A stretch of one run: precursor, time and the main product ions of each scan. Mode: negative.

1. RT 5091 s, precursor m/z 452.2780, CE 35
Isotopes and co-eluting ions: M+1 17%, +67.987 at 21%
{"mzs": [255.275,196.097],
 "intensities": [100,2]}

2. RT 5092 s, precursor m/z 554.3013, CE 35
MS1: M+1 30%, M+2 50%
{"mzs": [504.475,438.441,246.185,493.462,285.887,448.478,535.940,526.346,383.168,301.178],
 "intensities": [100,14,10,9,7,6,6,5,4,3]}

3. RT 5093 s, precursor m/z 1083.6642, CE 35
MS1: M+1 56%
{"mzs": [1039.297,1010.170,803.574,773.734,801.710,851.148,774.739,834.405,939.321],
 "intensities": [100,42,31,30,27,17,15,12,10]}

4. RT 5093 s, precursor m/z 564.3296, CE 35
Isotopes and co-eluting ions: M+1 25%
{"mzs": [506.404,505.621,504.462],
 "intensities": [100,32,10]}

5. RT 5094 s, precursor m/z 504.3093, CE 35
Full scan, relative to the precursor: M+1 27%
{"mzs": [279.236,224.109],
 "intensities": [100,2]}

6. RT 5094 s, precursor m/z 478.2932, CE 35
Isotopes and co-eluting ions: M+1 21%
{"mzs": [281.292,214.163],
 "intensities": [100,2]}

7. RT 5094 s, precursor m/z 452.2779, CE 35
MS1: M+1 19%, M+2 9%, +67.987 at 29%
{"mzs": [255.268,196.019],
 "intensities": [100,2]}

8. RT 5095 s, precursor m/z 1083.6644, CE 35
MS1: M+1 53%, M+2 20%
{"mzs": [751.687,831.076,885.875,563.261,1039.783,928.679,997.823,1052.727,952.510,995.724],
 "intensities": [100,57,53,42,36,33,26,23,19,17]}

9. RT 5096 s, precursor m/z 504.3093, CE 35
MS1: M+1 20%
{"mzs": [279.282,224.142],
 "intensities": [100,3]}

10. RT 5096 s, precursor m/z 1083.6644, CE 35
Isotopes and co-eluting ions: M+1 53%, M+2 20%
{"mzs": [1066.204,384.045,754.338,736.333,833.072,762.068],
 "intensities": [100,89,47,24,23,15]}

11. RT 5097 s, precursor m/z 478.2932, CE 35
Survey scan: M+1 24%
{"mzs": [281.260],
 "intensities": [100]}

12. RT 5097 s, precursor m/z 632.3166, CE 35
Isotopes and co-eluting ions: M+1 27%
{"mzs": [279.217,201.197,587.568,447.312,572.295,557.393,485.111,202.040,613.718,601.512],
 "intensities": [100,37,24,22,16,12,12,11,9,9]}

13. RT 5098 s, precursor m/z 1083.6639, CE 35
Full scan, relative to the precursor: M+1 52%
{"mzs": [877.180,671.563,752.810,860.813,917.615,567.230,1065.541,652.995,601.652,993.363],
 "intensities": [100,70,66,62,41,35,28,21,19,17]}

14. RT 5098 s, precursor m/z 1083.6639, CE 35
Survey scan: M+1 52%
{"mzs": [1024.406,752.615,902.888,652.594,995.622,565.508],
 "intensities": [100,78,31,25,20,13]}

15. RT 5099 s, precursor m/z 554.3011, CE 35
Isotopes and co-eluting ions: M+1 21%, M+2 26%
{"mzs": [504.438,536.417,532.283,492.519,420.962,507.669,470.842,535.496,173.004,495.849],
 "intensities": [100,13,10,5,4,4,3,3,3,3]}

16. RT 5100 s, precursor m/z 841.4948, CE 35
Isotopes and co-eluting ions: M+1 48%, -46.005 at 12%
{"mzs": [797.061,807.672,270.116,805.636,489.834,763.369,781.779,564.217,771.234,811.006],
 "intensities": [100,96,87,69,68,62,55,52,47,44]}

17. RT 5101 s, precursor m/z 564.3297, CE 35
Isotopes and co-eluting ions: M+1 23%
{"mzs": [504.329],
 "intensities": [100]}

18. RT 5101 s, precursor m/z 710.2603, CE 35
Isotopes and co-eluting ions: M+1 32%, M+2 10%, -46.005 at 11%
{"mzs": [691.755,379.434,649.056,663.328,482.096,662.379,472.393,628.616,507.303,654.351],
 "intensities": [100,77,59,58,51,39,39,33,32,30]}

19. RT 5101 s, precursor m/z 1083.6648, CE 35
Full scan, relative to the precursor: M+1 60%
{"mzs": [1066.732,752.491,530.285,950.232,936.997,751.727,1048.481,1025.405],
 "intensities": [100,85,43,34,32,28,27,21]}

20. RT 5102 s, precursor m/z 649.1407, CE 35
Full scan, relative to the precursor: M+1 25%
{"mzs": [605.153,564.157,565.035,603.247,602.424,605.941,630.881,537.467,325.184,553.061],
 "intensities": [100,78,21,17,13,12,10,7,7,6]}

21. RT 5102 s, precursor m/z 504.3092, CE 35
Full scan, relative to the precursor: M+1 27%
{"mzs": [279.287,280.338,224.162,459.515],
 "intensities": [100,40,4,2]}

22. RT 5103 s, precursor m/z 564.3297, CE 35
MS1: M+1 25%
{"mzs": [504.373],
 "intensities": [100]}

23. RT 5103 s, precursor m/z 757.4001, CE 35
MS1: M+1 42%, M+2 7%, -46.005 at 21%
{"mzs": [739.532,696.719,711.413,667.096,694.964,712.524,713.469,721.248,707.599,672.867],
 "intensities": [100,70,48,46,40,30,30,22,20,19]}

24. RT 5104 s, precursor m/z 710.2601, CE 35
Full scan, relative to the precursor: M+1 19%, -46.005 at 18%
{"mzs": [691.465,650.563,471.233,666.359,279.309,668.510,692.435,271.250,505.146,626.688],
 "intensities": [100,73,60,53,51,48,41,35,31,31]}

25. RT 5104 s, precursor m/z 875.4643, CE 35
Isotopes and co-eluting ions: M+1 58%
{"mzs": [829.126,857.135,857.867,527.062,731.322,831.284,529.271,516.264,815.614,791.209],
 "intensities": [100,69,36,30,27,21,20,18,18,18]}

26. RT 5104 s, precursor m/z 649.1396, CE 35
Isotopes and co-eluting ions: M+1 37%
{"mzs": [605.159,564.103,630.609,605.766,565.156,621.618,602.860,445.057,436.900,631.541],
 "intensities": [100,39,27,24,22,10,8,7,7,6]}

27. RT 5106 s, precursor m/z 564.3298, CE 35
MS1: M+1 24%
{"mzs": [504.379],
 "intensities": [100]}

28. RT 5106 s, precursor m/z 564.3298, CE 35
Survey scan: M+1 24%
{"mzs": [504.424,505.362],
 "intensities": [100,94]}

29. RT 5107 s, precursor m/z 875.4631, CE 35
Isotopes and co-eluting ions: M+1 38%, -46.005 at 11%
{"mzs": [829.198,813.532,831.051,843.790,815.488,866.925,829.800,379.339,817.994,858.619],
 "intensities": [100,50,49,32,25,24,21,18,18,15]}

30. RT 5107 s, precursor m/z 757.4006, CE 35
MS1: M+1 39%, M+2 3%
{"mzs": [739.353,672.947,725.396,740.068,743.513,253.129,473.160,611.387,642.676,715.221],
 "intensities": [100,94,62,58,35,30,30,27,26,22]}

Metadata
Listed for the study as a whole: Petroselinum crispum, blank sample
Instrument: LTQ-FT (Thermo Fisher Scientific)
Run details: tissue: shoot; treatment: cultivation shelf grown, 34S labeled; cultivar: Paramount; organism: Petroselinum crispum
Title: LC-MS analysis of parsley
Repository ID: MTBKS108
